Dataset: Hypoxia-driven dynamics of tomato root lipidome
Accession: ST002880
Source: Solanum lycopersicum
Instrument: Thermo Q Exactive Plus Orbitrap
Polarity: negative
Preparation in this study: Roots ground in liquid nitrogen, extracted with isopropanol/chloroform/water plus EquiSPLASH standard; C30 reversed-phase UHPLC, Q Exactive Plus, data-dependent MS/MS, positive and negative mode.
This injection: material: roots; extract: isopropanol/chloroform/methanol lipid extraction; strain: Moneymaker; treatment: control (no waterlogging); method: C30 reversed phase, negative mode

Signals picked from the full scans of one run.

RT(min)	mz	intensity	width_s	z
36.24	134.894	4.0e5	4	-
36.24	112.946	2.3e5	8	-
36.30	112.980	2.5e5	20	-
36.30	138.018	1.8e5	86	-
36.32	113.022	1.3e5	5	-
36.33	117.935	3.6e5	23	-
36.39	113.023	2.6e5	5	-
36.47	112.980	2.6e5	31	-
36.56	138.018	1.5e5	24	-
36.58	113.024	1.7e5	7	-
36.64	112.945	2.3e5	14	-
36.65	113.024	1.4e5	4	-
36.68	112.980	2.5e5	24	-
36.77	158.892	5.4e4	14	-
36.79	113.023	2.7e5	11	-
36.85	112.980	2.8e5	27	-
36.88	459.886	5.6e4	141	-
36.94	112.946	2.2e5	8	-
37.04	158.892	5.5e4	9	-
37.08	113.021	9.6e4	4	-
37.10	112.946	2.5e5	11	-
37.11	112.980	2.6e5	13	-
37.14	150.888	6.3e4	66	-
37.14	158.892	5.8e4	9	-
37.19	112.945	2.0e5	8	-
37.21	113.023	2.6e5	8	-
37.23	112.980	2.4e5	14	-
37.29	158.892	6.0e4	17	-
37.30	134.893	4.4e5	12	-
37.32	112.946	2.3e5	8	-
37.32	161.893	7.0e4	198	-
37.35	112.990	8.8e4	16	-
37.37	113.022	1.7e5	12	-
37.37	112.998	6.1e4	15	-
37.50	112.946	2.0e5	6	-
37.52	112.980	2.8e5	27	-
37.53	113.023	2.5e5	12	-
37.55	134.894	4.2e5	6	-
37.59	129.018	9.8e4	1241	-
37.62	113.024	2.6e5	5	-
37.64	119.106	1.1e5	658	-
37.64	527.874	6.0e4	243	-
37.69	103.039	1.9e5	116	-
37.76	112.945	2.3e5	4	-
37.76	112.981	2.1e5	20	-
37.76	158.892	5.9e4	9	-
37.77	113.022	2.7e5	14	-
37.82	112.980	2.6e5	39	-
37.82	112.997	5.8e4	8	-
37.89	112.946	2.0e5	7	-
37.91	113.024	1.5e5	11	-
37.95	520.910	2.0e5	172	1
37.96	100.945	1.2e5	187	-
37.96	158.892	5.6e4	8	-
37.99	138.018	1.8e5	99	1
38.01	112.945	2.3e5	7	-
38.06	134.893	4.2e5	17	-
38.08	112.980	2.6e5	16	-
38.10	113.023	2.7e5	20	-
38.18	112.945	2.3e5	16	-
38.18	158.892	6.2e4	11	-
38.19	112.981	2.3e5	15	-
38.29	150.888	6.4e4	13	-
38.30	112.981	2.2e5	14	-
38.32	112.980	2.6e5	18	-
38.34	113.023	2.6e5	13	-
38.34	113.925	2.5e5	503	-
38.34	100.945	1.1e5	9	-
38.36	100.924	2.5e5	8	-
38.36	235.926	1.4e5	439	-
38.36	161.893	9.7e4	19	-
38.36	137.034	7.8e4	14	-
38.36	249.978	6.7e4	393	-
38.39	224.880	3.6e5	24	-
38.39	238.932	3.5e5	10	-
38.39	235.931	3.1e5	9	-
38.39	232.930	2.8e5	11	-
38.39	101.932	2.7e5	6	-
38.39	162.892	2.4e5	16	-
38.39	204.940	1.9e5	43	-
38.39	114.988	1.8e5	759	-
38.39	112.946	1.7e5	10	-
38.39	188.887	1.7e5	28	-
38.39	202.939	1.6e5	9	-
38.39	159.893	1.6e5	22	-
38.39	201.940	1.6e5	12	-
38.39	160.892	1.4e5	149	-
38.39	198.941	1.4e5	10	-
38.39	156.894	1.4e5	27	-
38.39	189.888	1.0e5	24	-
38.39	158.892	9.9e4	17	-
38.39	200.939	9.5e4	11	-
38.39	164.894	8.9e4	18	-
38.39	206.942	8.5e4	11	-
38.39	203.940	7.2e4	25	-
38.42	328.904	1.6e5	6	-
38.42	264.934	1.3e5	6	-
38.42	452.923	1.3e5	8	-
38.42	134.920	1.3e5	8	-
38.42	329.901	1.1e5	8	-
38.42	262.912	1.1e5	5	-
38.42	127.036	8.2e4	8	-
38.42	196.946	7.9e4	6	-
38.42	157.011	7.7e4	8	-
38.42	397.889	6.6e4	6	-
38.42	144.916	6.2e4	6	-
38.42	396.891	5.9e4	6	-
38.42	115.915	5.8e4	12	-
38.44	261.914	3.3e5	8	-
38.44	260.916	2.8e5	6	-
38.44	226.962	1.4e5	6	-
38.44	118.935	1.3e5	23	-
38.44	343.995	1.3e5	5	-
38.44	116.968	8.9e4	13	-
38.44	160.990	8.3e4	20	-
38.47	118.925	4.1e5	26	-
38.47	101.932	4.0e5	73	1
38.47	131.914	4.0e5	24	1
38.47	176.912	1.8e5	14	-
38.47	101.940	8.6e4	30	-
38.47	328.810	7.8e4	8	-
38.50	221.878	4.0e5	19	-
38.50	312.836	3.2e5	10	1
38.50	187.888	1.8e5	17	-
38.50	184.889	1.5e5	25	-
38.50	101.923	1.4e5	24	-
38.50	328.831	1.0e5	6	-
38.50	186.887	9.5e4	18	-
38.50	192.890	9.3e4	23	-
38.50	326.888	7.4e4	6	1
38.50	115.940	6.9e4	13	-
38.52	218.877	3.4e5	24	-
38.52	130.928	3.0e5	69	-
38.52	228.905	2.9e5	18	-
38.52	160.973	2.4e5	38	-
38.52	190.888	2.3e5	26	-
38.52	242.906	2.2e5	16	-
38.52	275.895	1.2e5	15	-
38.52	235.085	9.0e4	19	-
38.52	116.923	8.1e4	25	-
38.52	246.824	7.1e4	9	-
38.52	116.931	6.8e4	22	-
38.52	243.906	6.3e4	16	-
38.52	150.888	6.0e4	32	-
38.52	272.901	5.9e4	16	-
38.55	334.855	3.8e5	14	-
38.55	256.906	3.3e5	32	-
38.55	333.856	3.3e5	14	-
38.55	330.857	2.8e5	14	1
38.55	335.856	2.4e5	13	-
38.55	351.907	1.8e5	22	-
38.55	161.917	1.3e5	22	-
38.55	418.876	1.0e5	40	-
38.55	260.844	9.0e4	20	-
38.55	202.857	7.8e4	22	-
38.55	128.927	7.5e4	55	-
38.58	115.879	9.6e4	24	-
38.58	236.082	9.6e4	24	-
38.58	144.865	8.5e4	24	-
38.60	193.038	7.3e4	32	-
38.62	201.858	3.2e5	33	1
38.62	228.853	1.8e5	22	-
38.62	379.938	1.0e5	17	-
38.62	158.923	7.3e4	21	-
38.62	217.853	6.7e4	23	-
38.62	358.826	6.5e4	19	-
38.63	417.876	2.7e5	41	-
38.63	198.864	1.5e5	32	-
38.63	115.959	1.1e5	6	-
38.63	144.928	1.0e5	63	-
38.63	144.978	9.2e4	9	-
38.65	156.980	4.3e5	42	-
38.65	216.853	2.4e5	30	-
38.65	147.920	1.9e5	96	-
38.65	260.899	1.9e5	34	-
38.65	363.943	1.5e5	47	1
38.65	148.938	1.1e5	23	-
38.65	115.915	1.0e5	18	-
38.65	193.930	8.7e4	10	-
38.65	160.978	8.6e4	35	-
38.66	144.916	1.0e5	18	-
38.66	116.886	6.9e4	13	-
38.66	333.918	6.7e4	20	-
38.66	307.881	5.6e4	30	-
38.68	336.912	1.2e5	47	-
38.70	245.848	7.5e4	17	-
38.70	115.880	6.4e4	9	-
38.70	362.875	6.2e4	51	1
38.70	144.867	5.7e4	9	-
38.71	115.923	9.0e4	43	-
38.71	144.927	7.0e4	37	-
38.72	134.894	3.7e5	3	-
38.76	115.915	9.1e4	19	-
38.76	103.039	5.7e4	33	-
38.77	144.979	7.7e4	15	-
38.79	117.918	3.7e5	3	-
38.81	193.930	6.8e4	8	-
38.84	115.960	8.3e4	22	-
38.84	113.023	7.1e4	2	-
38.84	116.924	6.7e4	40	-
38.85	117.918	3.7e5	10	-
38.86	131.914	2.9e5	21	-
38.87	144.917	9.8e4	12	-
38.87	148.938	7.7e4	40	-
38.89	100.924	2.6e5	5	1
38.89	134.921	1.3e5	4	-
38.93	144.980	7.2e4	6	-
38.94	144.917	8.8e4	13	-
38.95	100.924	2.7e5	3	-
38.95	134.920	1.2e5	8	-
38.96	115.915	9.3e4	18	-
38.97	193.930	7.9e4	6	-
38.98	115.879	8.2e4	7	-
39.00	144.917	8.8e4	2	-
39.03	115.916	8.9e4	16	-
39.04	113.023	7.4e4	3	-
39.04	144.978	7.0e4	4	-
39.07	134.920	1.2e5	33	-
39.09	134.893	4.1e5	3	-
39.09	117.918	3.6e5	5	-
39.09	144.917	9.0e4	8	-
39.09	115.915	8.5e4	11	-
39.11	113.023	7.5e4	4	-
39.11	115.960	7.2e4	6	-
39.13	100.924	2.3e5	6	-
39.17	115.959	6.6e4	3	-
39.18	131.914	2.1e5	10	-
39.20	100.924	2.4e5	11	-
39.21	144.917	7.2e4	2	-
39.22	117.918	3.5e5	6	-
39.23	115.879	7.6e4	3	-
39.26	144.916	9.4e4	12	-
39.26	115.915	8.7e4	15	-
39.28	115.960	6.7e4	4	-
39.29	113.023	5.7e4	4	-
39.31	144.917	7.6e4	6	-
39.34	100.924	2.4e5	4	-
39.35	117.935	4.0e5	2	-
39.36	101.940	1.0e5	40	-
39.37	115.915	7.1e4	5	-
39.38	144.979	7.1e4	3	-
39.38	113.023	7.1e4	3	-
39.40	115.878	7.4e4	6	-
39.40	144.865	6.2e4	6	-
39.42	131.914	2.1e5	16	1
39.42	144.916	8.8e4	14	-
39.43	100.924	2.4e5	2	-
39.43	115.915	8.2e4	8	-
39.43	115.959	7.6e4	9	-
39.43	144.978	6.8e4	5	1
39.45	144.917	7.7e4	9	-
39.46	115.879	6.4e4	2	-
39.46	144.866	5.8e4	2	-
39.47	100.924	2.0e5	5	-
39.47	144.928	8.1e4	31	-
39.48	115.960	6.7e4	3	-
39.49	115.915	8.6e4	7	-
39.51	100.924	2.0e5	2	-
39.51	113.023	7.1e4	6	-
39.53	115.878	6.7e4	5	-
39.53	144.865	5.8e4	5	-
39.55	115.960	6.9e4	7	-
39.56	134.893	4.2e5	7	-
39.56	117.918	3.2e5	24	-
39.56	130.928	1.9e5	5	-
39.56	144.916	7.7e4	5	-
39.57	115.915	7.9e4	10	-
39.61	144.917	7.7e4	7	-
39.61	144.866	6.3e4	9	-
39.64	115.879	7.0e4	9	-
39.65	115.915	6.7e4	11	-
39.67	113.023	7.1e4	4	-
39.67	115.959	6.6e4	5	-
39.70	101.932	2.5e5	8	-
39.71	117.935	4.2e5	4	-
39.72	134.893	4.4e5	9	-
39.73	144.916	7.4e4	12	-
39.73	144.978	6.3e4	2	-
39.75	193.930	6.1e4	5	-
39.75	144.867	5.7e4	4	-
39.77	100.924	2.4e5	8	-
39.77	144.916	8.3e4	31	-
39.77	115.915	7.3e4	13	-
39.80	144.979	5.8e4	5	-
39.82	134.893	4.3e5	9	-
39.82	115.879	6.6e4	4	-
39.83	117.935	4.3e5	7	-
39.86	101.932	2.4e5	13	-
39.86	144.978	6.2e4	5	1
39.86	100.924	2.1e5	5	-
39.86	113.023	7.6e4	7	-
39.88	144.867	5.5e4	4	-
39.88	115.880	5.9e4	3	-
39.91	134.893	3.3e5	2	-
39.92	131.914	1.9e5	6	-
39.98	115.915	7.0e4	15	-
39.99	117.935	4.0e5	7	-
39.99	193.930	5.8e4	8	-
40.00	173.925	1.2e5	55	-
40.01	117.918	2.7e5	7	-
40.01	100.924	2.3e5	8	-
40.03	115.960	5.5e4	6	-
40.05	115.915	6.4e4	7	-
40.06	130.928	1.8e5	15	-
40.07	131.914	2.1e5	12	-
40.09	115.879	7.2e4	16	-
40.10	115.915	6.9e4	12	-
40.10	193.930	6.8e4	6	-
40.11	117.935	4.2e5	2	-
40.11	117.918	2.8e5	6	-
40.12	101.940	1.2e5	41	-
40.16	113.023	6.5e4	4	-
40.17	117.935	4.3e5	8	-
40.17	117.918	2.8e5	2	-
40.17	100.924	2.3e5	7	-
40.17	131.914	2.0e5	2	-
40.20	134.893	3.8e5	4	-
40.21	117.935	4.2e5	4	-
40.25	144.928	8.4e4	25	-
40.27	144.917	8.5e4	19	-
40.28	115.915	8.4e4	7	-
40.30	130.928	1.9e5	12	-
40.32	113.023	7.3e4	9	-
40.33	115.959	8.5e4	9	-
40.33	144.978	7.7e4	10	1
40.35	117.918	3.6e5	12	-
40.35	115.915	7.8e4	13	-
40.39	115.880	7.5e4	5	-
40.41	144.928	9.9e4	14	-
40.42	117.918	3.7e5	3	-
40.42	160.917	3.3e5	30	-
40.42	134.920	1.3e5	51	-
40.42	115.879	9.5e4	3	-
40.42	144.865	8.2e4	3	-
40.43	143.070	5.7e4	50	-
40.45	115.915	1.1e5	13	-
40.45	115.880	9.3e4	6	-
40.47	144.917	9.8e4	7	-
40.47	144.867	8.7e4	11	-
40.48	160.917	3.5e5	3	-
40.48	144.916	1.1e5	30	-
40.49	144.979	8.8e4	10	-
40.50	134.893	4.4e5	4	-
40.50	117.918	4.3e5	6	-
40.50	115.960	9.5e4	7	-
40.52	115.878	6.5e4	6	-
40.54	100.924	2.6e5	15	-
40.58	117.918	3.9e5	4	-
40.58	134.920	1.3e5	4	-
40.59	130.928	2.4e5	17	-
40.59	128.927	6.0e4	13	-
40.63	176.912	1.6e5	2	-
40.63	144.867	8.5e4	5	-
40.64	160.917	4.0e5	11	-
40.64	115.915	1.1e5	21	-
40.66	115.878	7.7e4	4	-
40.68	101.932	3.8e5	42	-
40.68	144.917	1.1e5	10	-
40.70	144.979	9.4e4	7	-
40.75	130.928	2.6e5	16	-
40.75	115.880	9.8e4	13	-
40.76	100.924	2.7e5	14	-
40.78	193.930	7.1e4	10	-
40.78	117.918	4.1e5	13	-
40.81	134.894	4.1e5	3	-
40.82	101.932	3.7e5	7	-
40.82	115.959	9.5e4	6	-
40.82	144.978	9.3e4	10	-
40.82	100.924	2.8e5	4	-
40.82	148.938	8.8e4	83	-
40.85	134.920	1.4e5	20	-
40.85	115.915	1.0e5	13	-
40.86	115.960	8.8e4	6	-
40.86	144.866	8.6e4	6	-
40.88	160.917	4.1e5	13	-
40.88	144.917	1.1e5	8	-
40.96	115.878	9.0e4	5	-
40.96	144.865	8.4e4	5	1
